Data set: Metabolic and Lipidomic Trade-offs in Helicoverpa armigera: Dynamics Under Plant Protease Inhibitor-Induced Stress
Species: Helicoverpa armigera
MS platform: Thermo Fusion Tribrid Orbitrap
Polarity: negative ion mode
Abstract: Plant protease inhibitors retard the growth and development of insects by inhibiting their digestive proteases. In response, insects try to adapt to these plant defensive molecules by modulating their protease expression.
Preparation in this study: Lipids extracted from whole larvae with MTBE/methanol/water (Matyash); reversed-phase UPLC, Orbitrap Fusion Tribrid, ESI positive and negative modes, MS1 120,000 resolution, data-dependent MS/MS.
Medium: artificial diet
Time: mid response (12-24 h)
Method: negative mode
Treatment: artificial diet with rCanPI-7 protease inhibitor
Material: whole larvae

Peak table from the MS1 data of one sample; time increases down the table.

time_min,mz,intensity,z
10.19,811.5140,1.6e4,-
10.19,636.4464,1.5e4,-
10.19,948.5208,1.3e4,-
10.19,751.5164,1.3e4,-
10.19,894.5155,1.2e4,-
10.19,703.4309,1.2e4,-
10.22,758.4989,9.7e4,1
10.22,316.9480,7.4e4,-
10.22,756.5196,7.3e4,-
10.22,742.5409,6.1e4,1
10.22,839.5065,3.2e4,1
10.22,897.5208,3.0e4,1
10.22,880.5333,3.0e4,1
10.22,755.4686,1.9e4,-
10.22,535.4375,1.8e4,-
10.22,561.4529,1.8e4,-
10.22,437.3253,1.4e4,-
10.22,886.5530,1.4e4,-
10.22,792.4807,1.4e4,-
10.22,577.4501,1.2e4,-
10.22,1033.4957,1.1e4,-
10.22,379.2689,1.1e4,-
10.22,701.4868,1.1e4,-
10.22,750.5100,1.1e4,-
10.22,753.5200,9.7e3,-
10.25,870.5512,8.2e4,1
10.25,768.5197,7.5e4,1
10.25,645.4535,6.3e4,-
10.25,452.9232,5.7e4,-
10.25,248.9606,4.8e4,-
10.25,520.9107,4.1e4,-
10.25,854.5180,3.4e4,-
10.25,588.8984,2.4e4,-
10.25,1017.4529,1.7e4,-
10.25,598.5056,1.7e4,-
10.25,442.8943,1.5e4,-
10.25,306.9192,1.5e4,-
10.25,763.4545,1.4e4,-
10.25,374.9067,1.3e4,-
10.25,539.4687,1.2e4,-
10.25,510.8817,1.0e4,-
10.25,656.8862,1.0e4,-
10.25,677.5006,9.4e3,-
10.28,782.5350,1.0e5,1
10.28,910.5049,9.3e4,1
10.28,384.9356,7.1e4,-
10.28,978.4921,6.2e4,-
10.28,720.4989,5.2e4,1
10.28,852.5020,3.8e4,1
10.28,764.5012,2.9e4,-
10.28,525.4533,2.7e4,1
10.28,840.5407,2.5e4,-
10.28,554.4780,1.8e4,-
10.28,810.5290,1.7e4,1
10.28,779.5359,1.3e4,-
10.28,667.4716,1.3e4,1
10.28,572.4912,1.3e4,-
10.28,655.5167,1.1e4,-
10.28,925.5188,9.5e3,-
10.31,570.4750,8.5e4,1
10.31,936.5214,4.5e4,-
10.31,916.4558,3.5e4,1
10.31,582.4747,2.5e4,1
10.31,1010.4589,2.3e4,-
10.31,577.4633,2.1e4,-
10.31,787.5632,1.2e4,-
10.34,942.4717,6.3e4,1
10.37,848.4689,7.9e4,1
10.37,614.4649,5.2e4,-
10.37,869.5384,5.1e4,-
10.37,640.4810,4.3e4,1
10.37,796.4691,4.2e4,-
10.37,540.4642,4.2e4,1
10.37,681.5338,2.5e4,-
10.37,770.4534,1.6e4,-
10.37,473.4223,1.1e4,-
10.40,552.4638,1.0e5,-
10.40,565.4857,4.1e4,1
10.40,822.4728,3.4e4,-
10.40,809.5209,2.1e4,-
10.40,395.3538,2.0e4,-
10.40,876.5774,1.9e4,-
10.40,611.4460,1.8e4,-
10.40,730.5519,1.2e4,-
10.43,850.5614,9.5e4,1
10.43,738.4521,6.2e4,1
10.43,687.5108,2.0e4,1
10.43,712.4370,1.5e4,-
10.43,738.4079,1.4e4,-
10.43,772.5726,1.4e4,-
10.43,790.5992,1.4e4,-
10.46,206.7667,5.1e4,-
10.46,799.5534,1.9e4,-
10.46,206.8932,1.8e4,-
10.46,762.5302,1.4e4,-
10.48,206.6414,1.0e5,-
10.48,766.5428,4.9e4,1
10.48,206.8901,4.3e4,-
10.48,820.5408,3.1e4,-
10.48,200.1367,9.4e3,-
